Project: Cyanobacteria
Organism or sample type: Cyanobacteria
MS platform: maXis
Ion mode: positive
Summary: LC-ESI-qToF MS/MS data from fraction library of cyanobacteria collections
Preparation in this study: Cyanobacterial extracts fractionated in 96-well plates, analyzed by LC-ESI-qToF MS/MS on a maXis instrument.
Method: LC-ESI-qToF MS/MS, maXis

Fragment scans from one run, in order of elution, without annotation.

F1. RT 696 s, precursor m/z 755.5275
m/e: 753.0530; 752.1111; 752.0714; 712.9825; 711.9788; 710.9794; 709.9782; 695.9460; 694.9506; 430.6819; 395.0256; 387.0025; 275.0004; 245.0148
intensity: 0.12; 0.12; 0.12; 0.35; 0.66; 1.00; 0.49; 0.15; 0.22; 0.12; 0.11; 0.16; 0.11; 0.12

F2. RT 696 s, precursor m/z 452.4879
m/e: 450.0007; 449.0968; 413.0279; 391.1375; 383.0840; 371.9699; 327.0563; 293.0214; 229.8871; 226.8202; 204.9286; 186.9284; 161.0097; 100.9606
intensity: 0.54; 0.66; 0.56; 0.44; 0.35; 0.37; 0.37; 0.47; 0.50; 0.35; 0.35; 1.00; 0.36; 0.35

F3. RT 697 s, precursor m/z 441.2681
m/e: 439.3766; 439.1208; 438.3765; 438.1128; 404.2567; 371.0643; 315.0680; 312.1980; 311.2111; 303.0883; 243.2304; 237.0437; 200.0415; 174.0669
intensity: 0.43; 0.70; 1.00; 0.52; 0.42; 0.55; 0.63; 0.41; 0.41; 0.46; 0.39; 0.42; 0.40; 0.39

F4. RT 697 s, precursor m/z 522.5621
m/e: 520.4417; 520.3946; 519.3137; 507.2747; 484.2709; 455.2267; 455.1738; 349.1786; 270.2371; 268.2230; 233.0486; 226.8888; 226.1792; 130.1265
intensity: 0.35; 0.38; 0.34; 0.45; 0.36; 0.36; 0.37; 0.43; 1.00; 0.39; 0.31; 0.48; 0.31; 0.34

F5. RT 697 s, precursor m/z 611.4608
m/e: 609.3072; 609.2526; 609.1888; 608.2295; 607.2230; 544.2421; 334.1138; 333.1113; 328.8784; 315.1044; 310.8918; 239.0325; 226.8894; 153.0882
intensity: 0.42; 0.34; 0.42; 0.34; 0.29; 0.27; 0.48; 1.00; 0.28; 0.40; 0.28; 0.35; 0.62; 0.29

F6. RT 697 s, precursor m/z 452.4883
m/e: 414.1649; 413.1525; 413.1078; 387.2023; 385.2026; 345.0647; 329.0867; 322.1527; 315.0656; 314.8997; 189.0329; 186.9841; 184.8340; 164.9717
intensity: 0.41; 0.46; 0.19; 0.19; 0.37; 0.21; 0.21; 0.18; 0.24; 0.18; 0.19; 1.00; 0.20; 0.24

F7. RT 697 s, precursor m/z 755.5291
m/e: 753.3632; 753.2728; 753.1793; 752.2963; 751.2259; 714.1946; 713.1832; 712.1791; 711.1774; 710.1836; 696.1483; 695.1447; 245.0780; 226.8869
intensity: 0.08; 0.09; 0.08; 0.07; 0.07; 0.09; 0.21; 0.53; 1.00; 0.41; 0.07; 0.08; 0.08; 0.07

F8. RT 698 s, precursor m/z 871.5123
m/e: 869.4713; 869.3423; 868.4946; 867.3354; 702.6829; 595.1093; 594.1028; 593.1105; 592.1071; 534.1046; 533.1094; 491.1856; 265.8864; 226.8908
intensity: 0.18; 0.18; 0.19; 0.22; 0.23; 0.19; 0.47; 1.00; 0.58; 0.28; 0.32; 0.19; 0.24; 0.35

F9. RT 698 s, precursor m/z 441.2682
m/e: 439.3798; 439.2355; 438.3778; 438.1123; 399.1353; 385.0634; 373.1845; 371.0597; 315.0606; 304.8860; 286.9048; 247.8525; 217.0437; 153.1002
intensity: 0.39; 0.34; 0.92; 1.00; 0.66; 0.34; 0.44; 0.83; 0.43; 0.40; 0.35; 0.34; 0.41; 0.38

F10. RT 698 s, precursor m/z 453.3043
m/e: 451.1393; 414.1551; 413.2161; 393.1189; 385.1971; 383.2154; 371.0524; 283.1200; 243.2113; 242.2111; 214.1899; 200.0636; 186.9823; 136.0791
intensity: 0.39; 0.23; 0.24; 0.24; 0.22; 0.22; 0.30; 0.28; 0.24; 0.23; 0.23; 0.25; 1.00; 0.26

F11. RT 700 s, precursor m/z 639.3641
m/e: 637.3433; 637.2580; 502.5938; 432.7875; 361.1451; 341.0812; 335.1265; 311.2064; 297.0507; 284.1855; 283.1826; 206.0702; 136.0768; 121.0677
intensity: 0.82; 1.00; 0.62; 0.74; 0.69; 0.64; 0.62; 0.81; 0.51; 0.51; 0.83; 0.48; 0.48; 0.50

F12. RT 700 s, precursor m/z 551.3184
m/e: 549.4297; 549.2347; 548.4301; 548.2534; 509.1887; 483.1369; 481.1255; 425.1203; 299.2731; 282.2421; 279.1111; 211.0862; 180.0538; 143.0226
intensity: 0.57; 1.00; 0.82; 0.69; 0.61; 0.60; 0.86; 0.53; 0.49; 0.50; 0.53; 0.51; 0.49; 0.57

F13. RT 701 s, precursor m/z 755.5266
m/e: 753.3525; 753.2715; 752.2916; 713.1825; 712.1802; 711.1751; 710.1807; 709.1739; 695.1534; 685.2370; 655.1179; 335.1803; 327.1066; 250.0836
intensity: 0.04; 0.04; 0.04; 0.26; 0.63; 1.00; 0.27; 0.06; 0.09; 0.04; 0.04; 0.04; 0.04; 0.04

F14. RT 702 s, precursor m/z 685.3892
m/e: 683.4384; 683.2388; 683.1478; 681.2219; 617.2875; 448.2582; 403.1127; 394.7797; 362.8202; 361.1298; 249.0728; 226.8829; 158.9186; 150.0814
intensity: 0.10; 1.00; 0.09; 0.12; 0.10; 0.09; 0.13; 0.09; 0.14; 0.14; 0.10; 0.17; 0.09; 0.12

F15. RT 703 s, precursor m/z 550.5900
m/e: 548.4489; 548.4214; 547.4400; 518.6884; 493.4073; 481.1307; 464.3871; 448.3382; 416.1352; 409.7806; 269.2356; 254.2084; 226.8907; 212.9594
intensity: 0.68; 1.00; 0.54; 0.56; 0.48; 0.96; 0.90; 0.50; 0.53; 0.49; 0.67; 0.67; 0.50; 0.50

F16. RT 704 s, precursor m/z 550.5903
m/e: 548.5768; 548.3483; 547.5934; 547.3890; 481.2608; 441.3792; 414.1711; 365.2770; 326.3457; 285.1388; 276.1634; 268.3028; 254.2855; 226.9513
intensity: 0.73; 0.47; 0.58; 0.35; 0.58; 0.36; 0.43; 0.34; 0.40; 0.37; 0.34; 1.00; 0.64; 0.46

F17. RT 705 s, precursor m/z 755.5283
m/e: 751.5372; 714.4121; 714.3790; 713.3839; 712.3807; 711.3804; 710.3803; 709.3820; 696.3599; 695.3491; 694.3395; 655.3246; 226.9521; 150.1260
intensity: 0.03; 0.06; 0.04; 0.19; 0.57; 1.00; 0.36; 0.05; 0.08; 0.07; 0.06; 0.03; 0.04; 0.03

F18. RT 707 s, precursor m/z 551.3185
m/e: 548.5961; 543.3793; 519.8439; 508.5443; 481.2603; 464.5228; 335.1960; 298.3521; 283.3227; 282.3146; 254.2884; 243.9541; 200.1006; 108.0879
intensity: 0.42; 0.38; 0.40; 0.76; 1.00; 0.55; 0.37; 0.69; 0.40; 0.62; 0.44; 0.40; 0.43; 0.37

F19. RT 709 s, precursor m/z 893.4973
m/e: 891.6121; 616.2751; 571.4150; 541.2438; 540.2440; 539.2436; 538.2364; 494.5655; 452.5121; 450.8683; 362.9298; 265.9633; 226.9522; 150.1272
intensity: 0.13; 0.17; 0.12; 0.18; 0.32; 1.00; 0.12; 0.16; 0.16; 0.13; 0.17; 0.18; 0.14; 0.23

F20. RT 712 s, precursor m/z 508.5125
m/e: 506.5562; 503.9869; 470.3300; 469.3345; 465.5004; 442.3042; 441.3043; 401.2528; 355.4208; 284.2985; 270.9975; 257.2733; 226.9637; 122.0964
intensity: 1.00; 0.37; 0.39; 0.72; 0.35; 0.39; 0.78; 0.37; 0.38; 0.63; 0.36; 0.38; 0.37; 0.47

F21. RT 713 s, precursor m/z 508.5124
m/e: 506.5650; 506.5105; 503.2725; 478.5452; 470.3309; 469.3304; 437.2327; 425.7586; 306.8956; 284.2921; 256.2615; 238.0431; 181.1185; 129.9932
intensity: 0.71; 0.71; 0.55; 0.53; 1.00; 0.80; 0.91; 0.55; 0.52; 0.82; 0.80; 0.54; 0.51; 0.53

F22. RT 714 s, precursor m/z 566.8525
m/e: 565.3231; 565.2438; 520.5670; 510.5552; 498.3028; 430.9125; 363.9252; 362.9237; 337.2312; 294.9386; 265.9602; 228.9622; 226.9516; 158.9627
intensity: 0.14; 0.09; 0.12; 0.09; 0.09; 0.49; 0.09; 0.56; 0.10; 0.24; 0.10; 0.10; 1.00; 0.28

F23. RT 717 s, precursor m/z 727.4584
m/e: 727.4655; 725.6066; 725.5231; 725.0068; 724.6162; 723.6003; 723.4789; 707.1346; 686.4379; 685.4354; 627.3594; 591.4708; 305.1826; 301.1366
intensity: 1.00; 0.17; 0.17; 0.23; 0.16; 0.16; 0.13; 0.13; 0.26; 0.28; 0.13; 0.13; 0.13; 0.13

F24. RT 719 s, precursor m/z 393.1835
m/e: 391.1888; 390.2979; 325.2298; 254.9807; 198.9939; 169.0400; 167.0413; 158.9594; 149.0265; 142.1607; 134.0992; 123.0543; 112.1193
intensity: 1.00; 0.50; 0.49; 0.49; 0.55; 0.57; 0.68; 0.48; 0.52; 0.46; 0.60; 0.60; 0.56

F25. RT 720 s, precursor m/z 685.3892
m/e: 683.4404; 682.4279; 664.4512; 614.3391; 565.3259; 500.7192; 420.3233; 419.3196; 243.9394; 241.0828; 226.9565; 154.1373; 153.1291; 121.0696
intensity: 1.00; 0.08; 0.18; 0.09; 0.08; 0.08; 0.09; 0.24; 0.10; 0.11; 0.08; 0.08; 0.08; 0.07

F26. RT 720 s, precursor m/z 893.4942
m/e: 891.6406; 660.8250; 617.2592; 615.2558; 584.2326; 571.2678; 570.2609; 542.2372; 541.2510; 540.2458; 539.2425; 538.2394; 243.9518; 226.9512
intensity: 0.03; 0.03; 0.03; 0.04; 0.03; 0.03; 0.06; 0.04; 0.13; 0.42; 1.00; 0.04; 0.03; 0.06

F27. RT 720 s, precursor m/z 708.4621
m/e: 706.5217; 665.4562; 664.4587; 663.4550; 608.4031; 607.3881; 553.3347; 552.3338; 551.3297; 497.2741; 496.2700; 495.2671; 439.2039; 227.1633
intensity: 0.08; 0.12; 0.48; 0.55; 0.13; 0.28; 0.09; 0.22; 0.67; 0.13; 0.34; 1.00; 0.33; 0.06

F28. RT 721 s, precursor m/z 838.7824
m/e: 835.5983; 771.5080; 702.8666; 634.8717; 566.8868; 430.9114; 388.8647; 295.1262; 226.9500; 174.0863; 173.0807; 172.1218; 169.0893; 158.9644
intensity: 0.23; 0.14; 0.17; 0.13; 0.30; 0.23; 0.12; 0.17; 1.00; 0.20; 0.65; 0.12; 0.12; 0.27

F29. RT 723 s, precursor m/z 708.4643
m/e: 665.4611; 664.4586; 663.4542; 608.3942; 607.3919; 553.3289; 552.3330; 551.3286; 497.2732; 496.2699; 495.2673; 440.2054; 439.2039; 383.1415
intensity: 0.09; 0.52; 1.00; 0.07; 0.18; 0.03; 0.14; 0.35; 0.05; 0.26; 0.69; 0.06; 0.19; 0.03

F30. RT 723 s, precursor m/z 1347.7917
m/e: 688.4345; 687.4412; 686.4383; 685.4346; 663.4488; 498.8998
intensity: 0.03; 0.19; 0.60; 1.00; 0.03; 0.02

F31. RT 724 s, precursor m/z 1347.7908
m/e: 687.4379; 686.4352; 685.4324
intensity: 0.13; 0.44; 1.00

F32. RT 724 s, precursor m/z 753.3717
m/e: 751.5050; 751.4244; 712.3698; 711.3682; 709.3633; 687.4358; 686.4372; 685.6215; 685.4310; 685.2780; 684.4491; 425.2634; 161.0626; 94.0672
intensity: 0.05; 0.03; 0.03; 0.03; 0.03; 0.14; 0.54; 0.03; 1.00; 0.03; 0.02; 0.03; 0.03; 0.05

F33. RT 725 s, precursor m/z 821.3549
m/e: 753.5092; 704.4254; 703.4405; 688.4510; 687.4372; 686.4343; 685.4306; 488.3538; 362.9102; 226.9542; 164.1426; 164.1081; 162.1261; 158.1571
intensity: 0.03; 0.03; 0.04; 0.05; 0.13; 0.62; 1.00; 0.04; 0.06; 0.04; 0.04; 0.04; 0.07; 0.03

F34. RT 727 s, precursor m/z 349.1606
m/e: 347.4277; 347.2640; 347.2274; 347.1732; 346.3568; 282.9793; 265.9638; 147.1154
intensity: 0.45; 0.38; 0.51; 1.00; 0.41; 0.49; 0.38; 0.48

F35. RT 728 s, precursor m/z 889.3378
m/e: 685.4322; 552.3200; 540.2419; 539.2403; 362.9498; 251.1630; 232.0812; 231.1137; 231.0811; 230.1475; 229.1436; 227.0871; 226.9518; 158.9643
intensity: 0.23; 0.09; 0.33; 0.62; 0.14; 0.11; 0.10; 0.09; 0.14; 0.10; 0.21; 0.14; 1.00; 0.29

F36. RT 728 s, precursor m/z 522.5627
m/e: 520.8359; 520.5811; 520.4742; 520.2354; 519.3215; 504.3134; 455.2544; 441.3217; 330.8654; 270.3168; 243.1195; 216.9270; 216.1102; 158.9644
intensity: 0.70; 0.89; 0.63; 0.73; 1.00; 0.68; 0.75; 0.70; 0.63; 0.96; 0.62; 0.73; 0.78; 0.75

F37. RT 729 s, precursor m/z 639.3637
m/e: 637.3470; 569.3129; 507.2306; 505.2520; 364.2102; 363.9217; 319.1481; 270.9748; 268.9970; 232.9873; 167.1518; 167.0746; 158.9680; 153.1284
intensity: 0.79; 0.72; 0.57; 0.59; 0.99; 0.92; 0.83; 0.55; 0.55; 0.59; 0.64; 0.67; 1.00; 0.86

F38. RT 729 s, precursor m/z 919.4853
m/e: 917.5425; 882.3899; 751.9317; 639.3191; 625.2249; 515.8837; 261.1308; 259.1066; 258.1021; 257.1363; 257.1010; 255.1512; 227.9574; 226.9530
intensity: 0.10; 0.09; 0.10; 0.11; 0.14; 0.09; 0.62; 0.19; 0.11; 0.21; 1.00; 0.15; 0.12; 0.28

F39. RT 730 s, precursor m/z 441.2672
m/e: 439.5113; 439.3066; 439.2373; 439.1450; 438.2375; 399.2406; 395.8988; 390.2111; 373.1182; 372.1631; 371.1656; 355.1509; 336.9547; 175.0364
intensity: 0.34; 0.35; 0.29; 0.38; 0.67; 0.29; 0.34; 0.28; 0.34; 0.41; 1.00; 0.29; 0.32; 0.32

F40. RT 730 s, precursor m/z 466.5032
m/e: 464.7798; 463.7775; 463.2697; 399.2191; 394.2182; 375.9366; 312.0440; 273.2984; 265.9637; 243.9437; 226.9516; 214.2540; 158.9669; 129.9910
intensity: 0.61; 0.39; 0.23; 0.23; 0.30; 0.40; 0.30; 0.23; 0.41; 0.26; 1.00; 0.43; 0.22; 0.28

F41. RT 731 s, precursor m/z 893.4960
m/e: 760.5986; 616.0972; 615.0822; 583.0767; 555.0842; 541.0922; 540.0929; 539.0878; 494.4398; 486.7953; 430.7946; 270.8996; 226.8871; 158.9206
intensity: 0.03; 0.03; 0.04; 0.03; 0.03; 0.05; 0.39; 1.00; 0.03; 0.03; 0.03; 0.03; 0.09; 0.03

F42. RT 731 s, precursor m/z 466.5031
m/e: 463.1628; 399.1651; 371.1089; 301.0897; 265.8878; 264.8518; 252.7971; 243.8682; 243.2333; 231.0667; 226.8908; 188.0580; 158.9180; 151.0838
intensity: 0.88; 0.70; 0.68; 0.68; 1.00; 0.67; 0.79; 0.80; 0.67; 0.70; 0.71; 0.79; 0.62; 0.61

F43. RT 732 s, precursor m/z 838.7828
m/e: 836.3340; 835.3389; 771.2715; 702.6721; 634.6998; 567.7541; 566.7296; 498.7680; 430.7886; 226.8871; 177.0345; 176.0935; 173.0294; 158.9188
intensity: 0.13; 0.19; 0.16; 0.31; 0.21; 0.19; 0.30; 0.24; 0.34; 1.00; 0.12; 0.19; 0.71; 0.33

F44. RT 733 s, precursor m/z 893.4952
m/e: 616.0872; 615.0812; 583.0626; 571.1143; 570.0879; 555.0767; 543.0857; 542.0667; 541.0906; 540.0887; 539.0890; 538.0757; 229.0772; 226.8879
intensity: 0.03; 0.07; 0.06; 0.03; 0.03; 0.04; 0.03; 0.04; 0.11; 0.52; 1.00; 0.06; 0.04; 0.07

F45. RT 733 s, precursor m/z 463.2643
m/e: 421.2174; 394.0861; 393.1042; 378.9905; 328.8316; 324.9719; 275.1276; 242.2182; 231.0363; 226.8861; 214.1842; 209.1285; 158.9213; 150.0824
intensity: 0.33; 0.25; 0.47; 0.29; 0.23; 0.24; 0.25; 0.31; 0.27; 1.00; 0.26; 0.24; 0.52; 0.47

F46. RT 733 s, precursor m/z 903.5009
m/e: 901.3452; 858.3896; 857.3235; 772.6718; 770.6298; 702.6650; 623.1096; 605.1124; 593.1142; 575.0934; 521.1028; 362.8231; 226.8865; 158.9196
intensity: 0.13; 0.12; 0.13; 0.14; 0.15; 0.19; 0.16; 0.12; 0.14; 0.20; 0.19; 0.20; 1.00; 0.25

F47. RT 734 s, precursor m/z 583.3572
m/e: 581.6412; 581.4325; 580.6360; 579.4494; 537.5328; 536.5654; 447.9028; 362.9221; 351.2441; 311.9239; 282.2714; 243.9409; 226.9522; 159.0991
intensity: 0.42; 0.46; 0.61; 0.37; 0.44; 0.31; 1.00; 0.46; 0.30; 0.43; 0.33; 0.50; 0.78; 0.35

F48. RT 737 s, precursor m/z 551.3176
m/e: 551.3162; 549.0760; 548.2855; 548.0074; 509.2599; 508.2566; 493.2886; 482.2855; 464.2666; 416.7391; 282.1576; 269.1538; 254.1417; 226.8261
intensity: 1.00; 0.32; 0.41; 0.29; 0.82; 0.96; 0.47; 0.28; 0.53; 0.27; 0.26; 0.40; 0.47; 0.33

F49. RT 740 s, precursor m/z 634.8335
m/e: 633.0992; 633.0367; 631.0992; 568.9885; 430.9811; 430.6652; 363.7180; 362.7193; 357.0041; 253.0343; 226.8220; 194.9835; 158.8727; 122.0284
intensity: 0.26; 0.11; 0.10; 0.15; 0.11; 0.86; 0.11; 0.50; 0.10; 0.10; 1.00; 0.10; 0.23; 0.10

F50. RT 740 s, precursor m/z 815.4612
m/e: 813.1879; 813.0655; 811.3176; 491.1848; 474.7374; 456.0776; 362.7177; 344.0016; 342.9290; 226.8229; 226.7604; 151.0449; 150.0414; 149.9910
intensity: 0.18; 0.12; 0.12; 0.10; 0.09; 0.11; 0.14; 0.11; 0.12; 0.26; 0.11; 0.37; 1.00; 0.09

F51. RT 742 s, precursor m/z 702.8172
m/e: 701.2164; 699.3063; 566.7253; 534.2407; 498.7651; 430.7905; 362.8242; 299.1183; 275.0946; 271.0023; 226.8851; 178.0469; 158.9224; 150.0878
intensity: 0.13; 0.13; 0.27; 0.12; 0.25; 0.74; 0.13; 0.10; 0.12; 0.12; 1.00; 0.10; 0.41; 0.09

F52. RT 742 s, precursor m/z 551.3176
m/e: 548.4543; 520.4272; 518.6816; 508.4040; 503.0913; 482.1287; 481.1281; 406.2625; 324.2658; 298.2563; 219.1178; 205.0407; 188.0497; 128.9815
intensity: 0.34; 0.27; 0.26; 1.00; 0.33; 0.47; 0.42; 0.25; 0.25; 0.35; 0.25; 0.24; 0.27; 0.24

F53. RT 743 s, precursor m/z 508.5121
m/e: 506.4158; 506.3833; 505.4089; 441.1817; 371.0617; 368.3007; 354.2704; 312.2461; 284.2190; 259.8567; 257.1899; 256.1970; 254.2173; 166.9642
intensity: 0.38; 0.31; 0.41; 0.57; 1.00; 0.27; 0.44; 0.34; 0.34; 0.28; 0.30; 0.45; 0.41; 0.25

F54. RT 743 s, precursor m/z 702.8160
m/e: 701.2932; 701.2098; 566.7344; 498.7596; 439.0907; 431.7924; 430.7943; 373.1420; 362.8287; 226.8893; 193.1098; 172.0689; 158.9202; 123.0887
intensity: 0.08; 0.10; 0.14; 0.18; 0.08; 0.10; 0.46; 0.08; 0.28; 1.00; 0.09; 0.08; 0.38; 0.10

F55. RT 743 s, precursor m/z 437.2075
m/e: 435.0225; 434.1629; 433.2179; 371.0659; 368.8621; 349.0735; 336.0954; 318.1261; 315.0786; 176.9328; 172.0715; 164.0341; 157.9690; 150.0940
intensity: 0.48; 0.76; 0.46; 1.00; 0.53; 0.45; 0.55; 0.78; 0.45; 0.69; 0.46; 0.45; 0.63; 0.52

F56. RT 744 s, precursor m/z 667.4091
m/e: 665.2302; 665.0802; 664.0532; 623.1520; 597.1044; 420.0778; 419.0817; 362.7236; 283.1027; 227.0369; 226.8260; 193.0515; 158.8770; 153.0413
intensity: 0.36; 0.35; 1.00; 0.35; 0.31; 0.38; 0.86; 0.38; 0.41; 0.57; 0.64; 0.40; 0.32; 0.70

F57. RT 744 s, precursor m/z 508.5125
m/e: 506.2908; 506.2534; 505.2621; 490.4553; 442.0579; 441.0464; 438.9005; 436.9931; 410.2095; 370.9557; 284.1343; 272.9910; 254.1334; 179.0424
intensity: 0.79; 0.46; 0.85; 0.49; 0.48; 1.00; 0.52; 0.60; 0.44; 0.95; 0.70; 0.46; 0.46; 0.47

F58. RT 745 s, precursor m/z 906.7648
m/e: 904.0457; 903.0479; 770.4061; 702.4678; 634.5255; 566.5741; 530.9316; 494.2835; 430.6674; 396.1957; 362.7275; 242.7881; 233.9690; 226.8237
intensity: 0.32; 0.17; 0.18; 0.21; 0.41; 0.16; 0.15; 0.14; 0.16; 0.15; 0.36; 0.18; 0.14; 1.00

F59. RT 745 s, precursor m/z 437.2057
m/e: 435.1505; 434.0534; 371.8462; 325.0763; 310.1682; 301.0344; 300.7964; 275.9599; 248.9130; 242.9555; 232.8386; 172.0175; 166.9154; 158.8704
intensity: 0.43; 1.00; 0.62; 0.43; 0.58; 0.46; 0.86; 0.42; 0.50; 0.53; 0.60; 0.42; 0.42; 0.46

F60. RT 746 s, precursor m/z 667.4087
m/e: 665.2595; 664.2744; 624.3270; 498.7564; 430.7950; 419.1978; 362.8217; 311.2070; 283.1814; 227.1014; 226.8873; 158.9213; 153.0843; 130.1211
intensity: 0.23; 0.32; 0.17; 0.18; 0.36; 0.59; 0.25; 0.17; 0.19; 0.23; 0.80; 0.33; 1.00; 0.18

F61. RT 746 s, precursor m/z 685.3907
m/e: 683.3566; 683.2457; 634.7042; 522.4686; 442.1807; 427.1612; 419.1971; 289.1747; 274.1217; 226.8878; 193.1474; 175.0344; 150.0855; 110.0708
intensity: 0.10; 1.00; 0.14; 0.10; 0.12; 0.12; 0.22; 0.10; 0.10; 0.14; 0.10; 0.12; 0.17; 0.10

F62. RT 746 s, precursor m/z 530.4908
m/e: 528.1292; 515.2188; 455.1826; 392.9154; 294.8528; 253.0300; 226.8877; 209.0630; 207.8452; 191.0547; 172.9301; 158.9219; 151.0549; 134.9635
intensity: 0.45; 0.31; 0.31; 0.32; 0.32; 0.67; 1.00; 0.36; 0.36; 0.41; 0.34; 0.30; 0.30; 0.32

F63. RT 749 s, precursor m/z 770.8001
m/e: 634.8758; 567.8932; 566.9965; 566.8863; 523.6035; 498.9010; 441.3162; 430.9161; 369.3082; 362.9274; 327.2313; 226.9533; 158.9637; 108.0818
intensity: 0.20; 0.11; 0.10; 0.28; 0.10; 0.28; 0.14; 0.55; 0.12; 0.19; 0.10; 1.00; 0.38; 0.10

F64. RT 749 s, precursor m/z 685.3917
m/e: 683.4349; 526.3887; 455.3153; 430.9150; 399.2351; 385.2370; 362.9272; 352.2625; 255.1585; 226.9510; 165.1581; 151.1342; 150.1266; 90.9765
intensity: 1.00; 0.18; 0.13; 0.13; 0.15; 0.14; 0.18; 0.13; 0.13; 0.28; 0.13; 0.21; 0.16; 0.21

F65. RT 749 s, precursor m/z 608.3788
m/e: 606.4135; 605.4188; 567.4750; 507.2845; 469.9146; 430.9059; 331.1188; 315.1975; 310.3525; 269.3104; 226.9480; 209.0472; 158.9657; 128.9542
intensity: 0.38; 1.00; 0.51; 0.39; 0.40; 0.49; 0.42; 0.47; 0.36; 0.43; 0.78; 0.40; 0.79; 0.47

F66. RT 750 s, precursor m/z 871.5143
m/e: 869.5238; 595.2840; 594.2809; 593.2758; 592.2668; 535.2598; 534.2536; 533.2550; 467.5386; 466.5355; 459.2186; 430.9099; 362.9281; 226.9526
intensity: 0.05; 0.12; 0.39; 1.00; 0.48; 0.05; 0.15; 0.54; 0.08; 0.26; 0.05; 0.06; 0.09; 0.09

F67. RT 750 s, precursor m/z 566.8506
m/e: 522.5579; 510.5667; 498.8932; 436.9472; 431.9212; 430.9131; 412.1297; 363.9330; 362.9295; 294.9374; 228.9598; 226.9922; 226.9512; 158.9654
intensity: 0.15; 0.11; 0.14; 0.11; 0.15; 0.83; 0.11; 0.13; 0.93; 0.35; 0.10; 0.11; 1.00; 0.49

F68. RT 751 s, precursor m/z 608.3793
m/e: 605.4067; 569.4956; 567.4442; 484.4307; 362.9256; 315.2031; 295.9570; 282.2843; 226.9550; 198.1051; 182.0167; 161.0178; 155.1496; 122.0961
intensity: 0.79; 0.51; 0.40; 0.56; 0.94; 0.46; 0.48; 0.51; 1.00; 0.48; 0.45; 0.43; 0.46; 0.41

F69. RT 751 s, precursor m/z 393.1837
m/e: 391.1900; 390.2630; 362.7081; 344.1949; 332.9603; 259.9220; 256.9684; 226.9498; 192.1083; 184.9785; 158.9626; 149.0234
intensity: 0.25; 0.23; 0.26; 0.23; 0.23; 0.20; 0.39; 0.18; 0.23; 0.25; 1.00; 0.22
